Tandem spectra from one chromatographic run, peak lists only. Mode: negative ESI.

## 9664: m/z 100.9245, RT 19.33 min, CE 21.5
83.9293 2
100.9246 100

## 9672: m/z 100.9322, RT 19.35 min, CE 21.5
83.9292 1
100.9322 100

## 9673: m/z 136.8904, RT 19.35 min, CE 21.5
93.0330 12
93.0445 6
106.0989 2
116.0341 2
136.8905 100

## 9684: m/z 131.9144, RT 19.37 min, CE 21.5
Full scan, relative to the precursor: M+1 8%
99.9243 10
100.9257 1
100.9320 6
115.9194 100

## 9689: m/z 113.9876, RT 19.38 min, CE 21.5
59.0486 3
68.9942 100
69.9976 86
97.9299 24
113.9877 20

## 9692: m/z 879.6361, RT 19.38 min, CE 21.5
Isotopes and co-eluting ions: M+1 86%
66.9066 41
71.0458 64
71.0499 100
71.0531 61
171.8102 36
199.1746 40
340.7091 46
472.6990 46
843.6758 56

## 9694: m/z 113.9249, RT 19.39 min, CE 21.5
57.0331 1
59.0485 1
68.9943 43
69.9976 40
97.9300 10
113.9249 100

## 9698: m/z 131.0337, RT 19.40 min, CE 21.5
85.0640 7
87.0436 19
98.9377 6
99.9243 38
113.9249 100
131.0338 8

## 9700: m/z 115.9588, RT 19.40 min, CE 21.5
99.9244 100

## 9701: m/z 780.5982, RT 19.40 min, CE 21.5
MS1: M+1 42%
68.9943 12
71.0453 4
71.0494 5
71.0525 3
112.9842 100
158.9748 2
164.8547 2
544.1618 2

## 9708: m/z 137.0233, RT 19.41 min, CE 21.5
93.0331 88
93.0443 37
137.0234 100

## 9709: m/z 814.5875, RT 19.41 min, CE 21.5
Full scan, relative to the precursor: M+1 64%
71.0432 3
71.0487 7
71.0520 7
100.9323 15
115.9192 37
158.9744 100
512.6166 4
530.9615 4
642.3524 3

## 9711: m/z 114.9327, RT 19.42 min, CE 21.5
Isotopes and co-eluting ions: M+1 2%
68.9943 17
69.9975 1
91.0519 1
92.0511 2
94.9857 1
97.9301 9
99.9243 64
114.9327 100

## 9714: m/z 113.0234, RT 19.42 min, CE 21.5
68.9942 100
70.1878 1

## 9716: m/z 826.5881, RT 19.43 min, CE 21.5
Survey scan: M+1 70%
68.9131 2
81.9927 2
85.0076 2
100.9321 16
115.9194 38
158.9744 100
263.3216 2
272.8332 2

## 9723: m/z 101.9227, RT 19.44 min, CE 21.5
99.9243 100
101.9226 95

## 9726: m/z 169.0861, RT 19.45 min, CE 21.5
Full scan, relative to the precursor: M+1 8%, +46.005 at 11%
70.7368 26
71.0489 5
71.3544 5
71.6214 5
84.3544 6
105.5579 5
125.0960 100
169.0860 31

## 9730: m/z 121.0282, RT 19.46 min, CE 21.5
60.0450 4
79.9760 4
111.0785 4
121.0282 100

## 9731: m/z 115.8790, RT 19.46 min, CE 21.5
71.0444 7
71.0490 6
99.9243 100
115.8768 6

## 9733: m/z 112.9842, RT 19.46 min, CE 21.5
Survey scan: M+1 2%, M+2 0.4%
59.0487 1
68.9942 100
112.9842 11

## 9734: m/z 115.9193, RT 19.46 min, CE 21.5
99.9243 10
115.9194 100

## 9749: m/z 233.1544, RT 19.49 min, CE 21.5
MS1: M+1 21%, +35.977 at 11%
53.9906 2
100.8568 2
201.9403 4
233.1543 100

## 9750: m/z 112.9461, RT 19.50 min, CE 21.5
68.9942 100

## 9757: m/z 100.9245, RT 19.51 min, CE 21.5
99.9244 32
100.8981 1
100.9246 32
100.9322 100
100.9637 1

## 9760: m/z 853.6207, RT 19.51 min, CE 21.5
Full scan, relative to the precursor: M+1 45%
158.9749 78
232.9037 57
465.4537 56
849.0836 66
853.6293 100

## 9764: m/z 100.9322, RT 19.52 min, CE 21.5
99.9243 32
100.8951 1
100.9016 1
100.9246 28
100.9321 100
100.9655 1

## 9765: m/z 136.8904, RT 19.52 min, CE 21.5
70.9911 11
82.0695 2
93.0330 10
93.0443 6
136.8906 100

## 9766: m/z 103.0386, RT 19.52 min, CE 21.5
57.0331 100
59.0486 25
100.9243 37
103.0386 43

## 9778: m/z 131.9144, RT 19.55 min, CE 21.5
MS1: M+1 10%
99.9245 7
100.9323 5
115.9193 100

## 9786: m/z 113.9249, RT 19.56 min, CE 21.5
68.9942 52
69.9976 49
72.0134 1
97.9299 12
113.9249 100

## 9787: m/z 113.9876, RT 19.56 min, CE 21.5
68.9942 100
69.9976 84
97.9299 19
101.8897 2
113.9876 18

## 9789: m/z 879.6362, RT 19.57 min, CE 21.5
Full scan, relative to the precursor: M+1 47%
71.0415 25
71.0474 100
71.0514 69
231.2447 25
291.3630 28
371.2654 28
573.3348 32
597.4016 30

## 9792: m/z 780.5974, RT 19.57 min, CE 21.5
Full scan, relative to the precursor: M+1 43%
68.9942 9
112.9842 100

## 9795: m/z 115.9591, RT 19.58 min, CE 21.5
70.0793 9
70.0837 13
97.9300 5
99.9243 100
115.9592 5

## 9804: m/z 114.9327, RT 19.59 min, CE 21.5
59.0120 1
68.9942 22
69.8783 6
71.0123 2
97.9299 9
99.9243 78
114.9327 100

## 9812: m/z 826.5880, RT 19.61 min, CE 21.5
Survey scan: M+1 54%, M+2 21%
99.9244 1
100.9322 15
115.9193 40
158.9744 100
211.1382 1
279.2332 7
339.3240 2

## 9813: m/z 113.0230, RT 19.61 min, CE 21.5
59.0488 1
68.9942 100

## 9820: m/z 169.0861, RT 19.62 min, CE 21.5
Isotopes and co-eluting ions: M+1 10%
71.0487 13
123.0799 5
125.0958 100
169.0860 41

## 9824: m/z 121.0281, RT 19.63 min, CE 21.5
60.0796 3
68.8827 4
77.8870 4
121.0281 100

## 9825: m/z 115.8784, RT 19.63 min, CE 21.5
97.9299 5
99.9243 100
115.8762 5

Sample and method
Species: Solanum lycopersicum
Mass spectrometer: Thermo Q Exactive Plus Orbitrap
Treatment: control (no waterlogging)
Extract: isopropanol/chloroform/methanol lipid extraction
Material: roots
Method: C30 reversed phase, negative mode
Strain: Moneymaker
Project: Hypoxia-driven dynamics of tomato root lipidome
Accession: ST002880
